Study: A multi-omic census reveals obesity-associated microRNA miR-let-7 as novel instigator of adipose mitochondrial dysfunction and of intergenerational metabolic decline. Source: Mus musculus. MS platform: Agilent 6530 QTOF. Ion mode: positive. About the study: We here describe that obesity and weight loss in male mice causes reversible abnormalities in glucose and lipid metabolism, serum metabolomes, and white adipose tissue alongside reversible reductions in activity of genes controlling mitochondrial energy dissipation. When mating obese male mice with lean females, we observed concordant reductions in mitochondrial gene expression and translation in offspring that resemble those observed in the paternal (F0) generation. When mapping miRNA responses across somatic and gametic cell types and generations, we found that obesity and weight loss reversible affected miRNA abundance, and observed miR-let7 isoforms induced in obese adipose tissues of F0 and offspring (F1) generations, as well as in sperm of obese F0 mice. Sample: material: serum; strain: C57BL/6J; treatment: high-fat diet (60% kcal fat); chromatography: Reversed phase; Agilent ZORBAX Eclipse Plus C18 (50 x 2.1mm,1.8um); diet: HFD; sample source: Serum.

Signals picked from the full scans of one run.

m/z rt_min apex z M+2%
263.075 2.48 1.2e3 - -
140.960 2.48 9.6e2 - -
441.293 2.48 8.1e2 - -
185.035 2.48 7.8e2 - -
81.938 2.49 1.3e3 - -
131.069 2.49 1.2e3 - -
469.102 2.49 1.1e3 - -
186.079 2.49 6.9e2 - -
61.039 2.49 7.9e2 - -
258.096 2.51 4.2e3 - -
147.068 2.51 2.9e3 - -
218.996 2.51 1.4e3 - -
119.072 2.51 3.6e3 - -
144.064 2.51 3.5e3 - -
176.127 2.51 6.7e2 - -
103.039 2.52 3.1e3 - -
87.044 2.52 1.5e3 - -
203.042 2.52 1.3e3 - -
249.028 2.52 1.2e3 - -
235.045 2.53 2.5e3 - -
142.959 2.53 1.1e3 - -
184.988 2.53 7.6e2 - -
133.089 2.53 1.8e3 - -
159.966 2.53 8.1e2 - -
45.034 2.54 1.5e3 - -
95.027 2.54 8.0e2 - -
271.093 2.54 9.6e2 - -
178.123 2.55 1.2e3 - -
196.153 2.55 7.1e2 - -
223.990 2.56 1.4e3 - -
180.992 2.56 7.8e2 - -
169.047 2.58 2.1e3 - -
230.100 2.58 1.3e3 - -
130.048 2.58 1.0e3 - -
113.962 2.58 7.6e2 - -
203.055 2.59 1.0e3 - -
130.044 2.59 1.0e3 - -
249.143 2.59 9.7e2 - -
68.994 2.59 8.9e2 - -
257.968 2.59 8.0e2 - -
234.949 2.60 9.7e2 - -
194.117 2.60 8.5e2 - -
130.527 2.60 7.4e2 - -
130.966 2.60 1.0e3 - -
224.124 2.60 8.0e2 - -
203.051 2.61 1.4e3 - -
186.075 2.61 8.2e2 - -
140.068 2.62 3.9e3 - -
146.070 2.62 1.0e3 - -
154.969 2.63 1.6e3 - -
156.044 2.63 1.6e3 - -
110.010 2.63 1.5e3 - -
174.954 2.63 8.2e2 - -
184.982 2.63 7.7e2 - -
207.983 2.64 8.0e2 - -
96.964 2.64 7.3e2 - -
142.962 2.64 1.3e3 - -
263.078 2.64 1.0e3 - -
207.987 2.64 9.1e2 - -
140.961 2.64 8.4e2 - -
182.093 2.64 7.5e2 - -
234.952 2.64 7.0e2 - -
152.025 2.65 8.6e2 - -
181.986 2.65 8.3e2 - -
128.069 2.65 8.1e2 - -
183.988 2.65 9.5e2 - -
194.120 2.65 8.5e2 - -
42.035 2.67 2.9e3 - -
61.038 2.67 7.3e2 - -
43.055 2.67 3.3e3 - -
61.065 2.67 1.8e3 - -
131.930 2.67 1.3e3 - -
201.007 2.67 9.9e2 - -
84.081 2.69 3.6e3 - -
327.191 2.69 1.2e3 - -
98.984 2.69 2.0e3 - -
198.000 2.70 9.8e2 - -
133.056 2.70 8.4e2 - -
223.990 2.70 1.2e3 - -
193.100 2.70 7.4e2 - -
290.160 2.71 2.6e3 - -
142.057 2.71 9.1e2 - -
117.058 2.71 8.0e2 - -
221.094 2.71 8.8e2 - -
115.058 2.71 8.1e2 - -
149.986 2.72 8.0e2 - -
174.953 2.72 6.9e2 - -
239.023 2.72 7.6e2 - -
234.951 2.72 7.4e2 - -
195.993 2.73 1.4e3 - -
257.970 2.73 7.7e2 - -
103.041 2.74 1.0e3 - -
140.961 2.74 9.9e2 - -
418.121 2.74 1.1e3 - -
183.990 2.74 8.8e2 - -
201.002 2.74 7.0e2 - -
139.964 2.75 1.4e3 - -
117.054 2.75 7.7e2 - -
113.964 2.75 7.6e2 - -
207.984 2.76 8.9e2 - -
230.100 2.76 8.0e2 - -
186.077 2.79 8.8e2 - -
167.012 2.79 1.6e3 - -
102.090 2.80 1.1e3 - -
197.997 2.80 7.0e2 - -
148.096 2.80 1.9e3 - -
147.075 2.80 8.9e2 - -
127.039 2.80 7.9e2 - -
142.055 2.81 7.5e2 - -
203.051 2.82 1.2e3 - -
113.962 2.82 8.1e2 - -
116.070 2.82 7.9e2 - -
156.044 2.83 1.3e3 - -
184.984 2.84 1.1e3 - -
128.071 2.84 8.7e2 - -
223.991 2.85 1.3e3 - -
149.985 2.85 1.0e3 - -
159.966 2.85 8.1e2 - -
419.319 2.85 7.4e2 - -
130.965 2.87 9.2e2 - -
56.942 2.87 7.2e2 - -
171.993 2.87 7.0e2 - -
224.127 2.87 1.5e3 - -
340.160 2.87 1.0e3 - -
183.987 2.87 8.2e2 - -
172.957 2.88 1.8e3 - -
223.106 2.88 9.8e2 - -
227.996 2.88 2.7e3 1 -
87.044 2.88 1.5e3 - -
419.313 2.88 9.8e2 - -
174.955 2.88 9.0e2 - -
142.054 2.88 8.2e2 - -
96.964 2.88 7.9e2 - -
115.039 2.89 3.8e3 - -
203.012 2.90 1.4e3 - -
197.995 2.90 8.1e2 - -
185.039 2.90 7.2e2 - -
130.966 2.90 9.7e2 - -
198.000 2.91 7.2e2 - -
99.044 2.91 1.1e3 - -
96.961 2.91 8.4e2 - -
212.012 2.92 7.4e2 - -
136.050 2.92 2.3e3 - -
123.057 2.93 9.2e2 - -
245.149 2.93 7.1e2 - -
186.074 2.93 1.2e3 - -
180.992 2.93 1.1e3 - -
173.081 2.93 1.1e3 - -
156.042 2.95 1.6e3 - -
207.986 2.95 1.4e3 - -
340.156 2.95 8.1e2 - -
152.027 2.95 7.6e2 - -
142.961 2.96 1.2e3 - -
151.035 2.96 1.1e3 - -
124.086 2.96 1.2e3 - -
167.013 2.97 1.3e3 - -
217.153 2.97 1.2e3 - -
90.008 2.98 1.1e3 - -
181.990 2.98 8.6e2 - -
307.064 2.99 2.3e3 - -
160.079 2.99 1.7e3 - -
130.045 2.99 9.0e2 - -
171.993 2.99 6.7e2 - -
307.067 2.99 2.5e3 - -
279.135 2.99 9.6e2 - -
159.970 2.99 7.9e2 - -
133.050 2.99 7.3e2 - -
183.987 3.01 1.1e3 - -
180.989 3.01 1.0e3 - -
348.163 3.01 8.8e2 - -
146.077 3.01 7.4e2 - -
81.521 3.01 3.2e3 - -
253.025 3.01 1.3e3 - -
203.054 3.01 9.1e2 - -
152.025 3.01 8.3e2 - -
340.162 3.01 7.6e2 - -
419.317 3.01 7.4e2 - -
139.965 3.02 1.3e3 - -
184.983 3.02 8.3e2 - -
278.024 3.02 6.9e2 - -
97.969 3.02 3.0e3 - -
212.001 3.02 1.3e3 - -
124.088 3.02 1.1e3 - -
194.120 3.02 9.7e2 - -
96.962 3.02 7.8e2 - -
147.075 3.02 7.2e2 - -
154.968 3.03 1.5e3 - -
194.118 3.04 9.8e2 - -
159.966 3.04 8.5e2 - -
82.024 3.04 7.3e2 - -
160.075 3.04 1.5e3 - -
181.987 3.04 8.1e2 - -
263.077 3.05 1.3e3 - -
116.070 3.05 7.1e2 - -
140.964 3.06 9.4e2 - -
100.932 3.07 6.9e2 - -
184.985 3.08 1.0e3 - -
158.962 3.08 3.8e3 - -
145.048 3.08 2.2e3 - -
110.011 3.08 1.6e3 - -
